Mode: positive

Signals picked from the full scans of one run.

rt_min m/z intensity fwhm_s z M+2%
6.56 133.974 3.4e1 20 - -
6.58 187.927 2.3e1 9 - -
6.63 399.051 3.6e1 6 - -
6.72 140.995 4.6e1 7 - -
6.73 184.986 6.7e1 57 - -
6.75 139.989 4.0e1 98 - -
6.77 111.018 1.3e2 4 - -
6.77 140.992 6.4e1 12 - -
6.77 112.016 4.9e1 8 - -
6.77 100.959 2.5e1 38 - -
6.78 130.965 2.8e1 7 - -
6.78 142.993 2.8e1 9 - -
6.80 137.965 4.9e1 169 - -
6.85 125.964 3.2e1 94 - -
6.97 187.926 2.3e1 22 - -
6.97 184.924 2.3e1 15 - -
6.99 158.962 1.0e2 289 1 -
6.99 111.018 7.7e1 6 - -
7.02 140.995 5.2e1 13 - -
7.04 145.955 6.6e1 35 - -
7.04 184.985 6.4e1 49 - -
7.12 201.048 1.5e2 5 1 -
7.12 133.977 3.2e1 12 - -
7.14 111.018 7.0e1 6 - -
7.14 145.952 6.5e1 10 - -
7.16 112.016 3.0e1 4 - -
7.18 112.956 2.2e1 23 - -
7.21 186.967 6.6e1 7 - -
7.31 142.990 2.4e1 10 - -
7.36 226.179 2.6e1 8 - -
7.38 187.926 2.2e1 26 - -
7.41 125.965 3.3e1 101 - -
7.45 133.974 4.2e1 29 - -
7.45 182.963 2.8e1 53 - -
7.45 154.969 2.7e1 21 - -
7.46 128.953 3.3e1 45 - -
7.46 112.016 3.1e1 8 - -
7.48 140.989 6.4e1 14 - -
7.48 114.965 3.2e1 16 - -
7.52 145.952 6.8e1 8 - -
7.64 141.960 5.7e1 36 - -
7.67 141.957 4.7e1 9 - -
7.69 154.967 3.2e1 145 - -
7.72 140.954 5.4e1 13 - -
7.72 112.017 3.0e1 9 - -
7.77 140.995 3.7e1 6 - -
7.80 184.984 6.3e1 19 - -
7.80 133.976 5.2e1 28 - -
7.80 114.960 2.3e1 7 - -
7.82 187.929 2.3e1 9 - -
7.86 138.979 7.5e1 210 - -
7.86 135.970 2.4e1 22 - -
7.86 112.957 2.2e1 22 - -
7.87 128.953 2.3e1 25 - -
7.97 186.954 4.3e1 8 - -
7.99 140.994 5.6e1 9 - -
7.99 139.988 3.9e1 77 - -
8.01 114.968 2.7e1 24 - -
8.03 187.922 2.3e1 12 - -
8.04 101.966 4.3e1 142 - -
8.04 108.963 2.2e1 84 - -
8.09 141.959 6.4e1 94 - -
8.20 100.957 2.4e1 27 - -
8.23 128.954 2.2e1 10 - -
8.25 111.018 9.9e1 24 - -
8.25 112.016 5.1e1 9 - -
8.26 228.196 5.2e1 16 - -
8.37 140.953 4.8e1 61 - -
8.38 135.971 2.4e1 54 - -
8.40 112.016 3.0e1 7 - -
8.42 130.969 2.6e1 9 - -
8.47 141.961 5.9e1 13 - -
8.54 243.884 2.9e1 11 - -
8.54 142.989 2.5e1 30 - -
8.57 186.957 4.2e1 13 - -
8.57 133.976 4.2e1 13 - -
8.59 145.954 6.0e1 87 - -
8.60 101.009 4.4e1 212 - -
8.60 187.927 2.7e1 28 - -
8.64 554.249 4.1e1 12 - -
8.72 184.986 6.4e1 77 - -
8.72 243.881 2.4e1 12 - -
8.76 111.018 8.0e1 5 - -
8.76 112.016 4.3e1 4 - -
8.81 145.956 6.2e1 14 - -
8.81 112.957 2.3e1 36 - -
8.86 139.987 3.6e1 10 - -
8.86 137.963 3.2e1 9 - -
8.93 114.970 3.0e1 10 - -
8.96 186.966 6.4e1 4 - -
8.98 409.164 3.5e1 8 - -
8.98 222.050 2.7e1 15 - -
9.00 418.219 1.5e2 17 - -
9.00 121.065 1.4e2 16 - -
9.00 475.246 3.6e1 6 - -
9.00 467.224 3.5e1 14 - -
9.00 432.235 3.5e1 8 - -
9.00 790.371 3.0e1 9 - -
9.00 125.963 2.6e1 21 - -
9.00 489.268 2.4e1 6 - -
